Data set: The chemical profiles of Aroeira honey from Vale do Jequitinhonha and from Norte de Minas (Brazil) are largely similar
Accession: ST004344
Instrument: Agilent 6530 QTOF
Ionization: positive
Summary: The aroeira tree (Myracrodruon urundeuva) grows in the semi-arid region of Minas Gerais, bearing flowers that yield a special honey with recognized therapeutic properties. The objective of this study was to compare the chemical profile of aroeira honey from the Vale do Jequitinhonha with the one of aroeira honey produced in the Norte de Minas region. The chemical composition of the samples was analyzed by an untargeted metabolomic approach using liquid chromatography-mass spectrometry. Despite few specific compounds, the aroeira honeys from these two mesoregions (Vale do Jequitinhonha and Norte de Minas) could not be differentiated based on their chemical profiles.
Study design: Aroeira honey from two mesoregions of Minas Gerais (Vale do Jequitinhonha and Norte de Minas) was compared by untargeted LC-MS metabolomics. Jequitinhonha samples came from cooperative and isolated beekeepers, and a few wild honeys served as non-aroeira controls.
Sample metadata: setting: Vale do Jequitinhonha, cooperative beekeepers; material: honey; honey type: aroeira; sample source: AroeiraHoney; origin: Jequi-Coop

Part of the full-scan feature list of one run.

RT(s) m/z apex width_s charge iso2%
163 161.062 1.2e3 4 - -
163 387.088 1.1e3 6 - -
163 279.001 1.1e3 11 - -
163 174.044 1.0e3 6 - -
163 264.575 9.7e2 2 - -
163 1089.283 9.2e2 7 - -
163 261.030 3.3e3 6 - -
163 258.113 2.9e3 4 - -
163 331.060 2.4e3 11 - -
163 130.086 1.7e3 5 - -
163 168.958 1.4e3 17 - -
163 367.166 1.3e3 5 - -
163 253.067 1.2e3 4 - -
163 129.014 1.1e3 5 - -
163 280.049 1.1e3 5 - -
163 164.984 9.9e2 5 - -
164 281.574 3.3e3 9 - -
164 382.083 2.4e3 16 - -
164 289.001 2.3e3 10 - -
164 363.096 2.1e3 7 - -
164 116.978 1.7e3 8 - -
164 265.052 1.6e3 5 - -
164 921.211 1.5e3 6 - -
164 319.103 1.5e3 5 - -
164 249.040 1.5e3 4 - -
164 200.092 1.4e3 7 - -
164 707.218 1.3e3 7 - -
164 548.145 1.2e3 6 - -
164 131.018 1.1e3 11 - -
164 257.050 9.7e2 3 - -
164 284.997 9.2e2 6 - -
164 463.069 8.9e2 12 - -
164 291.040 2.1e3 16 - -
164 295.012 1.9e3 14 - -
164 112.077 1.8e3 7 - -
164 171.025 1.6e3 10 - -
164 309.126 1.6e3 5 - -
164 369.027 1.5e3 7 - -
164 759.162 1.4e3 6 - -
164 211.019 1.4e3 11 - -
164 247.081 9.9e2 6 - -
165 182.997 3.4e3 13 - -
165 433.020 3.0e3 16 - -
165 219.018 2.8e3 23 - -
165 189.014 1.8e3 6 - -
165 585.115 1.7e3 11 - -
165 199.018 1.6e3 6 - -
165 158.082 1.4e3 12 - -
165 272.118 1.1e3 5 - -
165 231.021 1.1e3 7 - -
165 324.127 9.9e2 3 - -
165 275.069 9.9e2 6 - -
165 361.152 9.0e2 3 - -
166 597.110 2.5e3 17 - -
166 379.083 1.9e3 5 - -
166 159.023 1.5e3 17 - -
166 495.019 1.5e3 15 - -
166 301.050 1.4e3 15 - -
166 234.144 1.4e3 4 - -
166 110.012 1.4e3 11 - -
166 423.075 1.3e3 6 - -
166 207.029 1.1e3 16 - -
166 243.939 1.1e3 4 - -
166 354.606 9.6e2 5 - -
166 250.087 9.6e2 13 - -
166 101.023 9.3e2 15 - -
166 234.990 3.0e3 15 - -
166 145.009 2.9e3 18 - -
166 277.050 2.3e3 14 - -
166 152.986 2.3e3 21 - -
166 146.023 2.3e3 10 - -
166 198.089 1.9e3 7 - -
166 114.999 1.8e3 9 - -
166 136.046 1.4e3 4 - -
166 205.028 1.2e3 3 - -
166 144.982 1.1e3 5 - -
166 453.029 9.6e2 5 - -
166 182.965 9.4e2 4 - -
166 387.037 8.8e2 4 - -
166 136.992 8.8e2 11 - -
166 399.080 8.7e2 4 - -
167 114.948 3.3e3 18 - -
167 185.039 2.4e3 13 - -
167 581.095 1.8e3 11 - -
167 417.048 1.6e3 18 - -
167 283.041 1.4e3 13 - -
167 407.108 1.2e3 6 - -
167 112.994 1.1e3 15 - -
167 217.029 1.0e3 4 - -
167 144.020 9.5e2 4 - -
167 173.028 1.9e3 15 - -
167 309.048 1.7e3 3 - -
167 161.060 1.4e3 19 - -
167 379.036 1.4e3 4 - -
167 271.039 1.3e3 10 - -
167 186.077 1.1e3 6 - -
167 257.056 1.1e3 9 - -
167 382.151 1.0e3 9 - -
167 273.029 9.7e2 16 - -
167 411.095 8.9e2 11 - -
168 451.031 2.1e3 9 - -
168 167.021 2.0e3 5 - -
168 435.016 1.4e3 11 - -
168 599.109 9.6e2 10 - -
168 321.051 2.4e3 12 - -
168 252.956 1.8e3 18 - -
168 199.017 1.7e3 8 - -
168 174.990 1.2e3 6 - -
168 228.981 9.7e2 8 - -
168 138.968 9.0e2 6 - -
169 215.050 2.4e3 6 - -
169 296.077 2.3e3 6 - -
169 161.028 1.9e3 13 - -
169 128.987 1.5e3 5 - -
169 325.071 1.2e3 10 - -
169 287.071 9.0e2 6 - -
169 124.991 2.5e3 16 - -
169 261.031 2.0e3 7 - -
169 206.044 2.0e3 6 - -
169 128.985 1.5e3 5 - -
169 286.094 1.4e3 4 - -
169 156.021 1.2e3 10 - -
169 415.101 1.2e3 5 - -
169 379.029 8.8e2 5 - -
170 189.009 3.1e3 7 - -
170 125.021 1.9e3 11 - -
170 112.075 1.6e3 7 - -
170 465.068 1.6e3 7 - -
170 129.057 1.3e3 6 - -
170 271.080 1.2e3 5 - -
170 183.050 1.1e3 5 - -
170 319.063 9.4e2 10 - -
170 377.105 8.8e2 3 - -
170 110.048 2.9e3 6 - -
170 422.166 2.6e3 9 - -
170 258.111 2.2e3 10 - -
170 249.034 1.9e3 4 - -
170 307.059 1.8e3 4 - -
170 280.131 1.8e3 7 - -
170 140.986 1.7e3 29 - -
170 292.139 1.7e3 15 - -
170 309.051 1.5e3 11 - -
170 397.091 1.2e3 6 - -
170 149.058 1.2e3 4 - -
170 223.064 9.7e2 4 - -
171 319.100 2.2e3 7 - -
171 279.040 1.7e3 20 - -
171 241.029 1.7e3 11 - -
171 133.049 1.5e3 6 - -
171 128.953 1.2e3 5 - -
171 321.116 2.0e3 11 - -
171 167.028 1.7e3 4 - -
171 234.150 1.5e3 7 - -
171 156.958 1.3e3 12 - -
171 205.032 1.3e3 6 - -
171 247.078 9.6e2 11 - -
172 108.045 2.7e3 9 - -
172 203.101 1.7e3 3 - -
172 453.031 1.2e3 15 - -
172 277.089 1.2e3 6 - -
172 383.084 1.2e3 3 - -
172 236.150 1.0e3 7 - -
172 212.924 8.9e2 7 - -
172 291.110 2.8e3 7 - -
172 231.017 1.3e3 8 - -
172 364.094 1.3e3 6 - -
172 211.018 1.2e3 5 - -
172 419.040 9.3e2 10 - -
173 124.040 3.0e3 7 - -
173 541.176 2.6e3 10 - -
173 126.970 1.7e3 24 - -
173 180.975 1.5e3 10 - -
173 249.040 1.4e3 5 - -
173 317.089 1.2e3 5 - -
173 243.018 1.0e3 4 - -
173 291.065 9.4e2 3 - -
173 332.967 1.8e3 16 - -
173 273.106 1.4e3 8 - -
173 113.001 1.1e3 4 - -
173 215.013 1.1e3 9 - -
173 302.086 1.0e3 8 - -
174 363.090 3.5e3 13 - -
174 541.172 2.6e3 8 1 -
174 479.047 1.5e3 21 - -
174 101.008 1.3e3 12 - -
174 241.025 1.3e3 6 - -
174 114.997 1.2e3 11 - -
174 176.968 1.1e3 26 - -
174 141.006 1.1e3 6 - -
174 257.059 1.0e3 5 - -
174 423.067 9.4e2 5 - -
174 185.003 9.4e2 9 - -
174 142.086 1.7e3 8 - -
174 374.166 1.0e3 6 - -
174 368.112 1.0e3 10 - -
175 212.056 1.3e3 4 - -
175 437.123 1.2e3 9 - -
175 171.021 1.1e3 8 - -
175 188.091 1.1e3 10 - -
175 182.963 1.1e3 6 - -
175 497.058 2.9e3 16 - -
175 203.097 1.7e3 5 - -
175 205.063 1.4e3 14 - -
176 130.993 2.4e3 26 - -
176 120.055 2.0e3 7 - -
176 263.131 1.2e3 4 - -
176 301.019 1.6e3 7 - -
176 143.082 1.3e3 8 - -
176 102.998 1.1e3 15 - -
176 160.097 9.6e2 5 - -
177 275.075 3.5e3 21 - -
177 244.118 2.4e3 4 - -
177 120.057 2.0e3 7 - -
177 114.969 1.1e3 18 - -
177 307.010 1.1e3 5 - -
177 443.120 9.9e2 7 - -
177 333.078 9.6e2 4 - -
177 296.125 3.1e3 9 - -
177 272.966 2.1e3 19 - -
177 393.298 2.1e3 31 - -
177 254.996 2.1e3 21 - -
177 126.092 2.1e3 12 - -
177 322.149 1.5e3 7 - -
177 239.016 1.3e3 6 - -
177 180.067 1.3e3 6 - -
177 128.954 1.3e3 5 - -
177 259.079 1.3e3 12 - -
177 198.113 9.7e2 5 - -
177 204.083 9.2e2 3 - -
177 304.100 9.1e2 7 - -
178 427.075 1.4e3 23 - -
178 241.028 1.4e3 6 - -
178 199.020 1.4e3 3 - -
178 231.021 8.8e2 4 - -
178 122.097 2.7e3 6 - -
178 185.042 2.5e3 11 - -
178 397.048 9.2e2 5 - -
178 114.055 9.0e2 5 - -
179 121.030 2.1e3 9 - -
179 348.127 1.5e3 8 - -
179 205.066 1.4e3 6 - -
179 383.081 1.1e3 8 - -
179 329.168 9.3e2 7 - -
179 302.145 3.0e3 9 - -
179 291.111 2.6e3 6 - -
179 305.085 1.8e3 15 - -
179 126.056 1.7e3 7 - -
179 247.080 1.6e3 5 - -
179 289.091 1.6e3 14 - -
179 279.158 1.5e3 18 - -
179 196.953 1.3e3 17 - -
179 597.115 1.3e3 8 - -
179 441.298 1.2e3 28 - -
179 109.944 1.1e3 8 - -
179 109.102 1.1e3 6 - -
179 137.964 9.6e2 8 - -
180 180.972 1.3e3 5 - -
180 239.021 1.2e3 7 - -
180 288.106 1.1e3 10 - -
180 150.078 1.0e3 3 - -
180 212.927 9.1e2 6 - -
180 144.982 1.9e3 19 - -
180 140.961 1.6e3 21 - -
180 161.061 1.5e3 10 - -
180 126.967 1.2e3 11 - -
180 622.256 1.1e3 3 - -
180 204.088 9.1e2 7 - -
180 273.185 8.8e2 10 - -
181 124.991 1.6e3 6 - -
181 112.956 1.3e3 24 - -
181 329.173 1.1e3 11 - -
181 142.947 1.0e3 4 - -
181 392.288 1.0e3 11 - -
181 460.200 9.0e2 4 - -
181 136.991 8.9e2 7 - -
181 264.996 1.4e3 6 - -
181 495.020 1.2e3 10 - -
181 415.077 1.2e3 5 - -
181 333.117 1.0e3 6 - -
181 130.051 9.9e2 5 - -
181 182.964 8.9e2 11 - -
181 275.124 8.9e2 3 - -
181 175.021 8.9e2 3 - -
181 399.083 8.8e2 11 - -
182 143.020 2.2e3 8 - -
182 301.016 1.2e3 37 - -
182 294.107 9.9e2 5 - -
183 441.800 1.1e3 15 - -
183 419.315 9.6e2 10 - -
183 102.947 9.1e2 6 - -
183 151.031 8.9e2 7 - -
183 272.969 8.9e2 4 - -
183 146.087 2.4e3 4 - -
183 302.086 1.8e3 5 - -
183 202.107 1.2e3 13 - -
183 125.024 9.0e2 21 - -
184 316.995 3.5e3 32 - -
184 144.066 2.1e3 5 - -
184 172.098 1.9e3 7 - -
184 349.072 1.6e3 6 - -
184 143.084 1.1e3 6 - -
184 142.906 9.5e2 4 - -
184 307.108 8.9e2 7 - -
184 172.096 1.6e3 5 - -
184 142.949 1.0e3 12 - -
185 124.040 3.3e3 5 - -
185 100.932 1.6e3 30 - -
185 182.036 1.2e3 4 - -
185 182.994 1.0e3 5 - -
185 219.046 9.1e2 4 - -
186 407.117 1.9e3 6 - -
186 145.008 1.6e3 3 - -
186 314.087 1.2e3 6 - -
186 129.006 1.0e3 10 - -
186 127.072 9.5e2 12 - -
186 128.106 8.9e2 6 - -
186 280.995 8.9e2 12 - -
186 393.101 1.7e3 6 - -
186 114.065 1.3e3 24 - -
186 353.304 1.0e3 22 - -
186 417.048 8.8e2 6 - -
187 119.035 2.7e3 4 - -
187 298.117 1.2e3 4 - -
187 272.965 1.2e3 6 - -
187 317.085 1.2e3 7 - -
187 114.092 1.0e3 12 - -
187 166.961 1.0e3 10 - -
187 317.117 9.6e2 11 - -
187 241.024 8.9e2 8 - -
187 152.057 8.7e2 3 - -
188 245.064 3.4e3 5 - -
188 382.149 1.6e3 27 - -
188 252.958 1.1e3 20 - -
188 246.129 1.1e3 6 - -
188 235.140 1.0e3 5 - -
188 102.998 9.5e2 4 - -
188 129.016 9.1e2 5 - -
188 289.094 1.7e3 8 - -
188 212.924 1.2e3 14 - -
188 178.098 1.2e3 6 - -
188 141.958 1.0e3 10 - -
189 261.095 1.1e3 5 - -
189 122.055 8.9e2 12 - -
189 140.960 1.5e3 5 - -
189 124.994 9.1e2 4 - -
190 161.066 2.4e3 9 - -
190 174.990 1.2e3 25 - -
190 102.997 9.7e2 9 - -
190 205.065 1.3e3 10 - -
190 160.098 1.2e3 8 - -
190 129.103 1.1e3 4 - -
190 143.018 8.9e2 2 - -
190 219.049 8.9e2 5 - -
191 141.003 1.4e3 9 - -
191 245.121 2.3e3 8 - -
191 167.032 1.5e3 15 - -
191 271.265 1.2e3 3 - -
192 241.944 2.1e3 36 - -
192 198.972 1.2e3 4 - -
192 234.993 8.9e2 3 - -
192 174.969 1.4e3 11 - -
192 145.008 1.3e3 8 - -
193 152.984 1.6e3 12 - -
193 126.055 9.3e2 6 - -
193 127.074 9.2e2 5 - -
193 279.161 1.3e3 13 - -
193 394.173 9.0e2 3 - -
194 162.074 1.7e3 4 - -
194 185.042 1.4e3 12 - -
194 149.051 1.4e3 4 - -
194 102.946 1.1e3 10 - -
194 129.005 8.7e2 3 - -
195 122.966 1.4e3 16 - -
195 353.305 1.1e3 15 - -
195 198.968 1.0e3 5 - -
195 142.993 9.2e2 14 - -
196 254.995 1.4e3 23 - -
196 359.098 1.3e3 3 - -
196 182.994 9.1e2 6 - -
196 201.006 1.3e3 5 - -
196 246.133 1.0e3 8 - -
197 255.269 9.7e2 6 - -
197 241.946 1.9e3 6 - -
198 441.300 1.0e3 19 - -
198 274.137 8.8e2 6 - -
198 134.893 1.7e3 26 - -
198 115.931 9.2e2 7 - -
198 298.102 8.9e2 7 - -
199 126.967 1.3e3 14 - -
199 143.021 9.2e2 12 - -
199 261.095 1.9e3 9 - -
199 141.003 1.5e3 14 - -
200 414.270 1.9e3 41 1 -
200 259.081 1.5e3 4 - -
200 174.993 1.4e3 3 - -
200 142.087 1.8e3 4 - -
200 219.047 1.1e3 11 - -
200 233.138 8.9e2 7 - -
201 309.126 9.4e2 10 - -
201 217.069 1.0e3 3 - -
